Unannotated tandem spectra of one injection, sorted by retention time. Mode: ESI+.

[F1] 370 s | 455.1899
- 225.1517 (96)
- 241.1362 (87)
- 270.1852 (103)
- 271.1688 (81)
- 279.1845 (97)
- 287.1837 (99)
- 313.2106 (80)
- 320.8733 (97)
- 323.2019 (80)
- 331.2072 (129)
- 349.2275 (99)
- 357.2304 (88)
- 373.1969 (198)
- 375.2406 (307)
- 377.2482 (80)
- 413.2041 (85)
- 435.1517 (83)
- 435.7157 (90)
- 437.1864 (1000)
- 438.1909 (206)
- 445.2670 (99)
- 455.1953 (503)

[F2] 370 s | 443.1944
- 107.0111 (693)
- 199.1276 (488)
- 217.0532 (646)
- 227.2069 (567)
- 243.1692 (1000)
- 269.1484 (622)
- 274.9416 (772)
- 289.1704 (835)
- 346.3875 (543)
- 365.1476 (858)
- 380.8749 (551)
- 381.2696 (748)
- 381.3037 (733)
- 383.1437 (559)
- 405.1836 (543)
- 407.2924 (551)
- 408.8289 (661)
- 419.1680 (992)
- 437.1900 (772)
- 438.1913 (977)
- 440.3051 (693)
- 440.3669 (638)

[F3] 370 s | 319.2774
- 89.0605 (650)
- 133.0837 (1000)
- 151.0988 (633)
- 247.2465 (478)
- 262.1648 (778)
- 268.8944 (154)
- 283.0657 (427)
- 289.1297 (273)
- 295.1554 (359)
- 295.2117 (752)
- 297.1167 (778)
- 300.9554 (675)
- 304.1596 (265)
- 317.2053 (880)

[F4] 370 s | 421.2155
- 149.1273 (51)
- 205.1417 (29)
- 207.0540 (38)
- 264.9208 (46)
- 283.2861 (42)
- 303.2270 (46)
- 333.2785 (36)
- 335.0326 (32)
- 341.2651 (1000)
- 342.2709 (180)
- 357.1997 (53)
- 360.2690 (33)
- 369.1774 (29)
- 383.1454 (34)
- 384.1594 (42)
- 385.1595 (65)
- 402.1944 (30)
- 405.3430 (53)
- 410.8109 (35)
- 413.0630 (38)
- 419.1324 (66)
- 419.1773 (157)

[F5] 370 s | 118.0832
- 118.0330 (126)
- 118.0880 (1000)
- 118.1093 (172)

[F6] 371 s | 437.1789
- 121.0771 (184)
- 174.0953 (188)
- 209.1370 (204)
- 227.9890 (182)
- 243.1608 (233)
- 243.2195 (200)
- 261.1762 (180)
- 287.1873 (313)
- 339.9195 (198)
- 341.2628 (466)
- 342.2696 (276)
- 351.3742 (176)
- 365.1399 (374)
- 375.2482 (196)
- 383.1678 (227)
- 385.1544 (188)
- 393.2560 (202)
- 398.8869 (192)
- 401.1606 (190)
- 419.1745 (1000)
- 420.1879 (182)
- 429.8324 (190)

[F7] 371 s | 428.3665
- 99.1147 (35)
- 113.9685 (34)
- 115.1074 (22)
- 127.0444 (29)
- 180.1374 (29)
- 181.1558 (27)
- 213.9310 (36)
- 232.1250 (25)
- 248.9728 (24)
- 309.2760 (525)
- 310.2781 (141)
- 310.9049 (25)
- 324.9091 (28)
- 342.1864 (26)
- 353.0232 (23)
- 387.1669 (28)
- 387.8468 (33)
- 404.9327 (34)
- 409.0979 (23)
- 426.1620 (32)
- 426.4300 (25)
- 428.3725 (1000)

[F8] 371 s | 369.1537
- 95.0854 (330)
- 136.9216 (390)
- 138.9272 (282)
- 190.9534 (1000)
- 194.9051 (288)
- 195.0975 (255)
- 267.9768 (270)
- 283.2614 (808)
- 296.2922 (525)
- 297.3141 (246)
- 306.0170 (282)
- 309.1468 (339)
- 311.3285 (282)
- 320.2912 (258)
- 321.3013 (297)
- 322.1260 (231)
- 332.8741 (267)
- 334.1519 (345)
- 350.2307 (222)
- 351.1898 (222)
- 367.2527 (243)
- 367.3270 (261)

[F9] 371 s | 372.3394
- 90.0908 (66)
- 155.1449 (45)
- 192.9761 (39)
- 210.8882 (43)
- 222.9378 (52)
- 231.0860 (46)
- 268.2596 (129)
- 271.1117 (20)
- 283.2604 (1000)
- 284.2645 (406)
- 285.2668 (47)
- 291.1953 (39)
- 297.3068 (53)
- 310.3116 (34)
- 318.1627 (56)
- 319.1941 (40)
- 337.2135 (54)
- 352.0710 (54)
- 353.0057 (22)
- 355.2179 (24)
- 355.3186 (24)
- 369.2004 (34)

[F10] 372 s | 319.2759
- 194.8743 (472)
- 210.0884 (497)
- 233.9318 (478)
- 236.8636 (373)
- 301.1712 (460)
- 302.8933 (124)
- 317.2063 (1000)

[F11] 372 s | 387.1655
- 136.9225 (198)
- 190.9499 (620)
- 216.1166 (120)
- 256.8651 (142)
- 273.1710 (146)
- 274.8845 (146)
- 289.2096 (124)
- 302.0110 (224)
- 302.0935 (120)
- 313.3213 (158)
- 314.8669 (120)
- 329.2148 (142)
- 333.1384 (200)
- 346.8029 (125)
- 351.1461 (380)
- 367.1320 (147)
- 369.1600 (971)
- 370.1660 (175)
- 375.0135 (135)
- 377.1958 (122)
- 385.2942 (122)
- 387.1707 (1000)

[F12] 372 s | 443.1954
- 89.0594 (130)
- 133.0831 (314)
- 151.0943 (146)
- 177.1081 (174)
- 195.1169 (169)
- 257.0532 (112)
- 274.0362 (99)
- 279.1575 (117)
- 337.1453 (109)
- 337.1957 (132)
- 359.8691 (107)
- 361.2799 (106)
- 363.3081 (1000)
- 364.3119 (456)
- 390.3431 (157)
- 401.1793 (149)
- 402.1812 (145)
- 419.1814 (302)
- 420.1832 (110)
- 421.1898 (98)
- 424.4572 (101)
- 443.1918 (490)

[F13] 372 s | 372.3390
- 167.1412 (14)
- 192.8779 (11)
- 210.9559 (12)
- 219.2081 (17)
- 230.1294 (10)
- 235.2044 (14)
- 267.1557 (12)
- 268.2648 (10)
- 269.2548 (16)
- 283.2622 (1000)
- 283.3089 (27)
- 284.2655 (246)
- 285.2656 (28)
- 307.2302 (10)
- 310.3062 (32)
- 337.2068 (21)
- 339.2140 (20)
- 354.1934 (20)
- 355.2233 (30)
- 370.3918 (12)

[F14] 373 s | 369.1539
- 154.9319 (123)
- 156.9318 (74)
- 190.9561 (279)
- 194.9460 (109)
- 237.1966 (84)
- 242.8780 (111)
- 251.0321 (98)
- 267.0498 (97)
- 268.2650 (92)
- 283.2620 (366)
- 290.2111 (67)
- 296.2966 (149)
- 296.3446 (94)
- 321.1318 (149)
- 322.3030 (65)
- 328.8677 (78)
- 351.1516 (82)
- 353.1815 (62)
- 367.1370 (89)
- 367.1952 (92)
- 367.3667 (194)
- 369.1567 (1000)

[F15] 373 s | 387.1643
- 154.9265 (75)
- 190.9489 (161)
- 227.1007 (88)
- 266.1223 (109)
- 271.1662 (61)
- 300.8980 (94)
- 314.8572 (78)
- 326.8597 (94)
- 333.1458 (89)
- 340.0687 (63)
- 351.1454 (154)
- 352.8754 (65)
- 358.8614 (75)
- 364.9886 (83)
- 368.2615 (85)
- 369.0745 (69)
- 369.1592 (1000)
- 370.1655 (232)
- 371.1650 (109)
- 372.1492 (68)
- 378.1585 (83)
- 385.2384 (94)

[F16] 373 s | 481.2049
- 101.0631 (322)
- 127.1422 (359)
- 205.0965 (342)
- 236.0960 (382)
- 241.1387 (439)
- 243.1646 (681)
- 251.0850 (395)
- 259.1517 (395)
- 261.1750 (395)
- 287.1935 (545)
- 293.8557 (505)
- 309.2708 (402)
- 331.2149 (1000)
- 332.2186 (731)
- 357.2248 (419)
- 401.2518 (532)
- 417.2592 (326)
- 419.2715 (332)
- 420.2780 (382)
- 450.2249 (379)
- 456.1993 (525)
- 479.1999 (319)

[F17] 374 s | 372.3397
- 96.0186 (10)
- 135.1200 (17)
- 145.1009 (17)
- 174.9713 (16)
- 192.8762 (15)
- 195.9086 (17)
- 237.1968 (14)
- 282.7401 (12)
- 283.2611 (1000)
- 284.2194 (12)
- 284.2639 (165)
- 298.2783 (18)
- 311.3146 (13)
- 337.1968 (19)
- 353.2513 (17)
- 355.1710 (17)
- 356.1818 (14)
- 362.9036 (10)
- 369.2456 (12)
- 370.1593 (17)

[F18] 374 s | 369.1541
- 133.0838 (76)
- 136.9179 (197)
- 172.9403 (197)
- 190.9533 (429)
- 208.9602 (88)
- 210.9596 (67)
- 243.2047 (71)
- 246.9082 (47)
- 266.0743 (85)
- 266.9768 (93)
- 269.1816 (70)
- 271.1866 (61)
- 283.2640 (405)
- 290.8882 (71)
- 296.2973 (184)
- 308.2935 (89)
- 309.2843 (89)
- 331.2949 (62)
- 344.8787 (94)
- 352.9126 (54)
- 367.3692 (98)
- 369.1580 (1000)

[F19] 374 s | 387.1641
- 136.9181 (215)
- 154.9314 (177)
- 174.9499 (87)
- 190.9561 (226)
- 199.1505 (99)
- 208.9580 (155)
- 262.2245 (91)
- 269.1755 (173)
- 300.9016 (64)
- 329.3129 (98)
- 333.1416 (115)
- 344.1889 (86)
- 351.1516 (146)
- 367.2974 (72)
- 368.8757 (73)
- 369.1624 (1000)
- 369.2161 (86)
- 369.3691 (116)
- 370.1593 (99)
- 371.1520 (141)
- 371.1891 (62)
- 379.0262 (105)

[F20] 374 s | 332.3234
- 91.0532 (1000)
- 145.0161 (278)
- 240.2667 (927)
- 241.2755 (196)
- 277.0995 (227)
- 291.0752 (177)

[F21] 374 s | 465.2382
- 133.0847 (106)
- 147.1006 (104)
- 177.1119 (81)
- 183.1059 (68)
- 202.0817 (105)
- 202.1051 (80)
- 227.2041 (63)
- 248.9025 (77)
- 271.0213 (81)
- 288.8540 (100)
- 289.0253 (97)
- 308.1553 (104)
- 341.0263 (94)
- 342.1021 (77)
- 365.1535 (68)
- 374.7122 (79)
- 385.2899 (1000)
- 385.3389 (64)
- 386.2562 (61)
- 386.2894 (277)
- 419.2007 (63)
- 429.8414 (91)

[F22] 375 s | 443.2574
- 88.0494 (152)
- 89.0589 (115)
- 99.1129 (113)
- 133.0801 (188)
- 154.9586 (105)
- 195.1226 (228)
- 201.1620 (137)
- 227.2000 (205)
- 255.2006 (134)
- 263.1407 (112)
- 271.1487 (135)
- 291.2098 (139)
- 309.2864 (96)
- 316.1335 (112)
- 354.8875 (157)
- 363.3113 (1000)
- 364.3135 (345)
- 365.3293 (113)
- 378.9337 (110)
- 384.9461 (96)
- 388.8840 (179)
- 399.1958 (105)

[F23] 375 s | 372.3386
- 90.0802 (17)
- 159.0505 (19)
- 174.9707 (16)
- 210.9641 (14)
- 263.0313 (24)
- 280.1956 (18)
- 283.2152 (14)
- 283.2634 (1000)
- 284.2669 (229)
- 285.2689 (38)
- 292.9016 (14)
- 297.2953 (15)
- 310.3036 (14)
- 319.1953 (15)
- 326.1768 (15)
- 332.2692 (15)
- 334.1431 (19)
- 346.9169 (30)
- 351.4115 (21)
- 352.1420 (14)
- 355.1564 (33)
- 370.1667 (21)

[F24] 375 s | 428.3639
- 109.0988 (26)
- 111.1195 (26)
- 167.1810 (24)
- 176.9260 (16)
- 211.9334 (19)
- 231.2096 (25)
- 248.0894 (24)
- 248.9361 (19)
- 302.8669 (25)
- 309.2782 (1000)
- 310.2800 (204)
- 311.2753 (29)
- 355.2452 (18)
- 361.3608 (23)
- 371.1596 (20)
- 384.8589 (21)
- 410.1509 (17)
- 411.1854 (19)
- 425.7885 (17)
- 426.2950 (99)
- 426.3559 (49)
- 426.3908 (21)

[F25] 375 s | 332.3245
- 91.0542 (146)
- 137.0032 (20)
- 194.1237 (27)
- 201.1284 (33)
- 237.9388 (31)
- 240.2649 (170)
- 245.1283 (8)
- 268.9973 (25)
- 275.1337 (32)
- 275.1537 (39)
- 276.9151 (16)
- 285.1907 (17)
- 312.9041 (28)
- 312.9350 (23)
- 332.3290 (1000)

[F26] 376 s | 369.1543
- 136.9175 (271)
- 172.9434 (506)
- 173.1140 (266)
- 190.9546 (317)
- 193.9466 (144)
- 223.1214 (163)
- 231.9848 (132)
- 250.8928 (331)
- 254.1904 (206)
- 271.1855 (106)
- 283.2642 (563)
- 284.1276 (94)
- 296.2908 (278)
- 310.2983 (254)
- 333.1443 (96)
- 334.1547 (141)
- 334.9023 (177)
- 350.7117 (285)
- 351.1660 (336)
- 359.8627 (185)
- 367.2687 (353)
- 369.1562 (1000)

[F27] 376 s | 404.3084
- 140.0625 (126)
- 188.0416 (145)
- 191.1423 (171)
- 213.1181 (245)
- 223.9073 (191)
- 248.9029 (109)
- 254.1691 (161)
- 255.1767 (151)
- 268.1889 (141)
- 274.8893 (112)
- 283.2584 (137)
- 285.1431 (141)
- 307.2076 (125)
- 338.8987 (178)
- 339.1595 (129)
- 349.2687 (111)
- 367.1486 (114)
- 369.1594 (564)
- 370.1559 (122)
- 387.1744 (175)
- 399.1883 (115)
- 404.3142 (1000)

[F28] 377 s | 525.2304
- 89.0581 (238)
- 91.0536 (223)
- 227.2013 (336)
- 234.0518 (230)
- 243.1601 (257)
- 261.1741 (304)
- 265.8728 (240)
- 275.8462 (316)
- 287.1881 (275)
- 289.2005 (211)
- 309.2816 (247)
- 327.1772 (316)
- 361.8817 (230)
- 377.1963 (245)
- 401.2575 (348)
- 419.2711 (431)
- 422.1505 (203)
- 432.2227 (203)
- 445.2796 (1000)
- 461.8996 (253)
- 490.1048 (238)
- 507.6132 (255)

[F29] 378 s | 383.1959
- 97.0757 (647)
- 142.9378 (289)
- 160.1202 (257)
- 208.1331 (428)
- 243.2378 (353)
- 245.0760 (449)
- 251.1126 (278)
- 263.0748 (380)
- 263.1346 (385)
- 282.8699 (390)
- 284.1883 (396)
- 301.0882 (449)
- 306.9644 (433)
- 310.3103 (1000)
- 321.1999 (406)
- 324.3220 (364)
- 335.2133 (358)
- 336.1873 (337)
- 354.1949 (284)
- 362.9361 (348)
- 363.8586 (300)
- 381.2396 (337)

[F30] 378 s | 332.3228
- 92.0581 (519)
- 160.0509 (667)
- 205.1243 (390)
- 209.0620 (248)
- 232.8284 (503)
- 239.2694 (107)
- 240.2694 (1000)
- 241.2680 (395)
- 255.8840 (542)
- 293.1356 (316)
- 294.8475 (367)
- 296.8639 (322)
- 299.8953 (593)
- 312.9121 (339)
- 328.2065 (209)

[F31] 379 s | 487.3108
- 103.0703 (216)
- 119.0871 (214)
- 161.1373 (169)
- 187.1428 (186)
- 205.1436 (208)
- 230.1294 (314)
- 250.8625 (183)
- 270.9164 (202)
- 309.0190 (236)
- 310.3095 (232)
- 337.3852 (212)
- 352.3410 (214)
- 367.2234 (183)
- 375.7969 (198)
- 383.0396 (173)
- 397.8675 (143)
- 407.3347 (1000)
- 408.3325 (288)
- 409.8108 (194)
- 417.2852 (163)
- 438.7883 (119)
- 470.8731 (123)

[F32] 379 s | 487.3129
- 97.0981 (200)
- 133.0854 (235)
- 239.1533 (227)
- 267.1743 (171)
- 306.8660 (248)
- 326.8098 (224)
- 332.2179 (206)
- 347.2462 (230)
- 353.2017 (166)
- 363.3065 (185)
- 394.0021 (277)
- 398.1943 (187)
- 407.3348 (1000)
- 407.8091 (193)
- 409.3457 (187)
- 442.8431 (198)
- 447.9159 (182)
- 449.0775 (301)
- 464.1260 (200)
- 467.1336 (177)
- 468.3798 (203)
- 484.2715 (306)

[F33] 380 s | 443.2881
- 242.9926 (81)
- 243.0847 (60)
- 250.9419 (66)
- 265.2523 (69)
- 279.0968 (82)
- 284.9162 (71)
- 313.1698 (79)
- 357.3216 (61)
- 363.2401 (54)
- 383.1739 (80)
- 408.2327 (62)
- 412.0692 (71)
- 414.2545 (62)
- 420.2228 (120)
- 422.8988 (56)
- 423.6987 (81)
- 424.9008 (101)
- 425.2134 (66)
- 426.9395 (71)
- 441.2069 (90)
- 441.2512 (54)
- 443.2940 (1000)

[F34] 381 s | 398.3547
- 101.0625 (50)
- 110.0591 (41)
- 240.2276 (42)
- 244.9375 (37)
- 259.1742 (43)
- 272.9188 (38)
- 274.8765 (42)
- 287.1951 (42)
- 293.8315 (42)
- 296.2967 (114)
- 301.9011 (48)
- 309.2774 (418)
- 310.2854 (116)
- 310.9092 (38)
- 311.2797 (85)
- 324.2123 (51)
- 348.8904 (39)
- 352.1483 (40)
- 357.1882 (49)
- 377.1260 (85)
- 388.8465 (42)
- 398.3594 (1000)

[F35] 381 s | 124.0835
- 88.0019 (272)
- 107.0020 (205)
- 124.0868 (1000)

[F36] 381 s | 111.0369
- 92.9368 (650)
- 97.0321 (870)
- 100.0306 (1000)

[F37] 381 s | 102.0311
- 84.9623 (235)
- 88.0241 (393)
- 97.0284 (1000)

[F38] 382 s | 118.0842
- 101.0616 (151)
- 118.0850 (1000)

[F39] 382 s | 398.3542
- 147.1096 (44)
- 165.0923 (36)
- 183.1142 (37)
- 197.1936 (31)
- 209.1397 (33)
- 223.9273 (49)
- 243.0889 (30)
- 274.0216 (51)
- 278.8767 (35)
- 292.8990 (54)
- 296.3004 (53)
- 297.2939 (44)
- 300.0854 (42)
- 309.2758 (913)
- 310.2816 (109)
- 311.9112 (36)
- 336.9052 (34)
- 360.0074 (41)
- 372.2122 (31)
- 374.2617 (37)
- 378.2042 (41)
- 398.3597 (1000)

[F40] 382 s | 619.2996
- 89.0597 (1000)
- 127.0729 (247)
- 133.0857 (334)
- 177.1078 (368)
- 199.0992 (278)
- 246.1834 (288)
- 289.1686 (249)
- 299.2492 (247)
- 303.1985 (252)
- 316.8592 (252)
- 430.2802 (445)
- 437.8392 (237)
- 447.2711 (347)
- 461.7836 (280)
- 499.3629 (686)
- 500.3601 (481)
- 526.1802 (275)
- 540.0027 (249)
- 584.2073 (234)
- 617.2915 (221)
- 617.3478 (262)
- 617.4201 (283)

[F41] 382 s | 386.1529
- 91.0540 (1000)
- 150.0273 (186)
- 172.9359 (244)
- 213.8682 (444)
- 225.0894 (309)
- 284.8820 (226)
- 318.1025 (291)
- 319.8745 (338)
- 324.3154 (437)
- 338.8866 (316)
- 339.1802 (87)
- 340.3838 (164)
- 345.1318 (233)
- 346.1195 (266)
- 347.1889 (313)
- 348.1545 (87)
- 350.8582 (349)
- 367.0208 (414)
- 368.8265 (284)
- 368.8697 (462)
- 371.1943 (178)
- 384.4155 (673)

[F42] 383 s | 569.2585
- 123.0770 (528)
- 133.0897 (1000)
- 169.0867 (802)
- 207.0491 (497)
- 223.9255 (702)
- 237.1597 (547)
- 241.2148 (534)
- 253.1459 (640)
- 269.2403 (515)
- 277.1147 (540)
- 317.1324 (540)
- 403.1768 (515)
- 456.2374 (634)
- 456.7271 (515)
- 461.3102 (522)
- 473.8098 (572)
- 489.3047 (901)
- 492.8885 (603)
- 504.0063 (584)
- 517.2449 (708)
- 560.1671 (739)
- 567.3116 (609)

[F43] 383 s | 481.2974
- 120.0881 (945)
- 177.1080 (477)
- 201.1769 (459)
- 240.1492 (752)
- 303.8336 (596)
- 329.6870 (853)
- 335.1885 (587)
- 347.1493 (835)
- 355.2221 (697)
- 363.1606 (642)
- 387.8962 (697)
- 397.8432 (688)
- 402.2524 (954)
- 405.2966 (367)
- 428.2382 (716)
- 435.8742 (321)
- 438.8609 (1000)
- 452.4812 (688)
- 462.9766 (532)
- 465.3932 (596)
- 470.2065 (991)
- 479.3020 (771)

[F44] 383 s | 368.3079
- 89.0769 (171)
- 106.0851 (1000)
- 107.0893 (277)
- 184.9385 (232)
- 227.1066 (589)
- 237.1438 (169)
- 238.1661 (171)
- 297.2888 (128)
- 300.1110 (195)
- 315.1792 (180)
- 319.2369 (223)
- 321.1201 (191)
- 325.3220 (141)
- 332.8498 (149)
- 337.8762 (188)
- 342.8684 (238)
- 346.8726 (162)
- 348.2942 (221)
- 350.3108 (143)
- 353.2034 (167)
- 354.8832 (167)
- 366.2797 (236)

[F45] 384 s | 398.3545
- 85.1033 (94)
- 90.0894 (97)
- 91.0547 (97)
- 157.0967 (88)
- 158.9823 (76)
- 252.9487 (81)
- 269.1814 (73)
- 292.8965 (83)
- 296.2932 (59)
- 309.2802 (1000)
- 310.2806 (215)
- 310.3117 (59)
- 318.1620 (70)
- 340.1975 (89)
- 345.0042 (79)
- 350.2238 (121)
- 353.2039 (82)
- 356.1924 (51)
- 363.2947 (116)
- 366.8625 (73)
- 388.8731 (59)
- 396.2853 (63)

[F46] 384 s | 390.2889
- 160.0756 (611)
- 166.0252 (477)
- 188.9991 (541)
- 225.0626 (1000)
- 234.0766 (668)
- 273.1495 (350)
- 292.8905 (618)
- 322.9630 (433)
- 339.2267 (395)
- 346.0858 (509)
- 350.8859 (516)
- 353.0895 (414)
- 354.0247 (586)
- 357.2253 (490)
- 359.7973 (560)
- 359.8341 (605)
- 363.0788 (395)
- 371.2053 (522)
- 374.7916 (439)
- 375.2242 (427)
- 379.2095 (713)
- 387.8779 (408)

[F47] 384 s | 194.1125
- 174.9692 (113)
- 176.9849 (166)
- 194.1160 (1000)

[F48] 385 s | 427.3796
- 324.3244 (1000)
- 325.3268 (216)
- 326.3331 (22)

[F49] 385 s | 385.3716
- 135.1120 (21)
- 137.1354 (25)
- 157.0887 (30)
- 178.0891 (23)
- 239.1651 (18)
- 267.1999 (20)
- 277.0931 (20)
- 282.1220 (30)
- 299.0732 (20)
- 310.3090 (22)
- 315.2185 (28)
- 324.3263 (1000)
- 325.3301 (272)
- 326.3367 (37)
- 329.8780 (30)
- 332.8468 (29)
- 354.8852 (29)
- 358.3512 (34)
- 358.8663 (28)
- 373.8723 (30)
- 375.8768 (43)
- 383.3586 (19)

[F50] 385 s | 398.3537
- 213.1015 (35)
- 227.0564 (100)
- 228.8665 (84)
- 247.8679 (20)
- 287.1257 (38)
- 296.2924 (69)
- 309.2788 (1000)
- 310.2735 (131)
- 311.2759 (41)
- 315.2007 (62)
- 337.2333 (87)
- 339.2768 (60)
- 340.2657 (46)
- 352.9628 (65)
- 354.8745 (68)
- 355.8432 (52)
- 369.8695 (43)
- 369.9337 (14)
- 373.1828 (45)
- 380.9257 (26)
- 381.3968 (55)

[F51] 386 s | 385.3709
- 84.0451 (23)
- 102.0555 (28)
- 148.0602 (54)
- 151.1422 (22)
- 173.0213 (16)
- 210.0836 (13)
- 225.8630 (15)
- 272.0632 (17)
- 272.1609 (38)
- 285.2342 (12)
- 296.8574 (15)
- 297.2710 (20)
- 303.1852 (19)
- 310.3087 (14)
- 324.2735 (44)
- 324.3251 (1000)
- 324.7865 (11)
- 325.2420 (13)
- 325.3268 (231)
- 325.6945 (11)
- 346.8577 (25)
- 369.1598 (18)

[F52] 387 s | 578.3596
- 89.0624 (54)
- 133.0699 (55)
- 166.0888 (138)
- 177.1120 (208)
- 215.0867 (48)
- 279.0486 (51)
- 283.1757 (99)
- 305.1380 (51)
- 333.1852 (55)
- 339.1392 (50)
- 341.2997 (48)
- 393.2066 (48)
- 406.2343 (73)
- 454.8093 (55)
- 480.2475 (50)
- 482.9713 (63)
- 546.3658 (48)
- 567.8753 (64)
- 575.4101 (244)
- 575.8600 (107)
- 576.4142 (218)
- 578.3623 (1000)

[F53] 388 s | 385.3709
- 84.0434 (21)
- 95.0818 (23)
- 102.0543 (118)
- 130.0489 (301)
- 131.0502 (36)
- 148.0595 (510)
- 149.0598 (16)
- 199.0229 (18)
- 239.2390 (36)
- 240.2397 (15)
- 297.9809 (16)
- 311.3235 (17)
- 324.2616 (19)
- 324.3245 (1000)
- 325.3293 (269)
- 345.0738 (20)
- 356.7009 (25)
- 358.3741 (15)
- 362.2323 (24)
- 368.0124 (18)
- 368.2873 (43)
- 368.8940 (18)

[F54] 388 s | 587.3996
- 95.0830 (180)
- 177.1115 (332)
- 234.0807 (198)
- 259.0821 (205)
- 259.9883 (174)
- 267.2311 (296)
- 283.1671 (200)
- 380.2121 (229)
- 427.0320 (256)
- 451.8098 (176)
- 463.6951 (192)
- 483.4832 (258)
- 521.8162 (229)
- 525.3075 (178)
- 549.9593 (256)
- 553.8453 (272)
- 577.3060 (198)
- 584.3111 (178)
- 585.2918 (443)
- 585.3434 (212)
- 585.3802 (445)
- 587.4083 (1000)

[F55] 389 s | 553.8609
- 133.0836 (1000)
- 233.0643 (502)
- 251.0729 (493)
- 257.2462 (423)
- 301.1828 (455)
- 358.1209 (488)
- 359.8616 (535)
- 399.2702 (629)
- 409.3062 (549)
- 458.8888 (479)
- 467.3592 (441)
- 474.9212 (615)
- 505.2448 (413)
- 519.4977 (465)
- 520.4455 (418)
- 531.2927 (423)
- 532.8054 (601)
- 536.3367 (413)
- 538.5079 (455)
- 550.4921 (502)
- 550.5283 (516)
- 551.3440 (681)

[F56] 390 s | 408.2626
- 121.0397 (154)
- 157.0812 (164)
- 165.1391 (186)
- 166.1056 (265)
- 223.9270 (189)
- 262.1252 (169)
- 262.8189 (178)
- 294.2461 (156)
- 294.9935 (173)
- 309.2800 (129)
- 310.9195 (147)
- 334.8242 (121)
- 335.0527 (160)
- 337.1951 (171)
- 350.8717 (204)
- 360.8593 (110)
- 363.9998 (136)
- 371.1873 (193)
- 378.8269 (230)
- 397.7325 (285)
- 406.2550 (195)
- 408.2655 (1000)

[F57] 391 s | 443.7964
- 87.0517 (178)
- 89.0598 (417)
- 99.1190 (184)
- 111.1329 (220)
- 126.0996 (196)
- 133.0863 (1000)
- 144.0766 (318)
- 166.0878 (219)
- 180.9750 (163)
- 232.1277 (153)
- 251.0729 (274)
- 254.1437 (279)
- 272.1926 (160)
- 351.2045 (396)
- 358.1934 (189)
- 377.2105 (190)
- 377.2665 (163)
- 419.2348 (172)
- 435.2908 (265)
- 435.7912 (237)
- 436.3017 (166)
- 437.2212 (151)

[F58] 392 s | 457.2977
- 89.0586 (466)
- 90.0626 (307)
- 124.0806 (363)
- 133.0846 (969)
- 177.1124 (1000)
- 195.1163 (320)
- 221.1279 (360)
- 242.9041 (357)
- 267.1679 (345)
- 277.0914 (419)
- 301.2739 (410)
- 316.7263 (363)
- 352.2331 (332)
- 361.3903 (329)
- 374.7138 (354)
- 385.8267 (388)
- 410.8300 (320)
- 413.3463 (320)
- 424.7720 (394)
- 432.2487 (314)
- 432.7499 (335)
- 433.2581 (366)

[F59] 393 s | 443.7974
- 89.0623 (1000)
- 126.0933 (366)
- 169.2064 (380)
- 171.1152 (406)
- 177.1084 (411)
- 205.0175 (326)
- 272.6978 (585)
- 297.0953 (335)
- 309.2847 (625)
- 313.2266 (406)
- 319.1666 (384)
- 360.7541 (442)
- 365.1448 (420)
- 373.1832 (469)
- 376.8662 (460)
- 389.3336 (371)
- 422.7050 (527)
- 425.2376 (335)
- 428.3085 (348)
- 428.3285 (389)
- 435.7925 (513)
- 442.2818 (366)

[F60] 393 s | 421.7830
- 89.0570 (317)
- 111.1168 (356)
- 111.1418 (262)
- 127.0358 (259)
- 133.0882 (1000)
- 134.0888 (298)
- 169.1919 (311)
- 177.1133 (547)
- 188.1024 (353)
- 229.0766 (269)
- 239.1503 (657)
- 261.0635 (304)
- 261.1669 (291)
- 277.1034 (333)
- 289.1788 (304)
- 294.7213 (294)
- 319.1945 (288)
- 399.2501 (586)
- 399.7527 (741)
- 401.1942 (278)
- 413.2909 (634)
- 420.2390 (366)

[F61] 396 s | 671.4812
- 89.0588 (601)
- 117.0887 (694)
- 133.0859 (892)
- 177.1101 (748)
- 233.0652 (368)
- 253.1334 (349)
- 266.1639 (341)
- 277.1028 (605)
- 288.1570 (492)
- 301.2665 (500)
- 309.2700 (419)
- 316.6631 (384)
- 327.2034 (678)
- 361.0518 (384)
- 444.1823 (345)
- 456.8117 (396)
- 485.2642 (341)
- 545.7996 (364)
- 576.0286 (372)
- 605.4186 (1000)
- 606.4361 (570)
- 647.7123 (415)

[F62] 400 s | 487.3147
- 125.0573 (476)
- 133.0839 (1000)
- 135.1177 (442)
- 153.0880 (380)
- 163.1454 (447)
- 255.2301 (346)
- 271.9217 (356)
- 304.8318 (317)
- 313.6970 (409)
- 327.2141 (337)
- 349.8405 (341)
- 375.2000 (308)
- 413.1945 (418)
- 429.3246 (692)
- 430.3260 (562)
- 444.3492 (298)
- 449.2758 (385)
- 453.1346 (538)
- 458.2907 (293)
- 466.3895 (288)
- 485.3580 (298)
- 485.4037 (322)

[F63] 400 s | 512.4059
- 90.9756 (133)
- 147.1201 (145)
- 177.1089 (194)
- 213.2139 (140)
- 281.2184 (138)
- 309.1316 (196)
- 321.9165 (128)
- 327.1964 (224)
- 346.2314 (174)
- 360.9312 (136)
- 372.0461 (163)
- 489.4689 (143)
- 489.4914 (194)
- 491.4781 (143)
- 495.3904 (1000)
- 498.4882 (128)
- 507.9995 (160)
- 509.3081 (188)
- 509.4134 (219)
- 509.9660 (280)
- 510.4178 (237)
- 512.4133 (674)

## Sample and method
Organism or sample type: Homo sapiens
Acquired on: maXis
Study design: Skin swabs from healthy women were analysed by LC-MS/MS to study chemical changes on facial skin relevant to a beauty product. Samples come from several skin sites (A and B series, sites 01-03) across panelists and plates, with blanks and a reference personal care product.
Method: C18 reverse phase, ESI positive, maXis
Clinical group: healthy
Extract: ethanol-water 1:1
Material: facial skin swab
Project: Shiseido skin samples
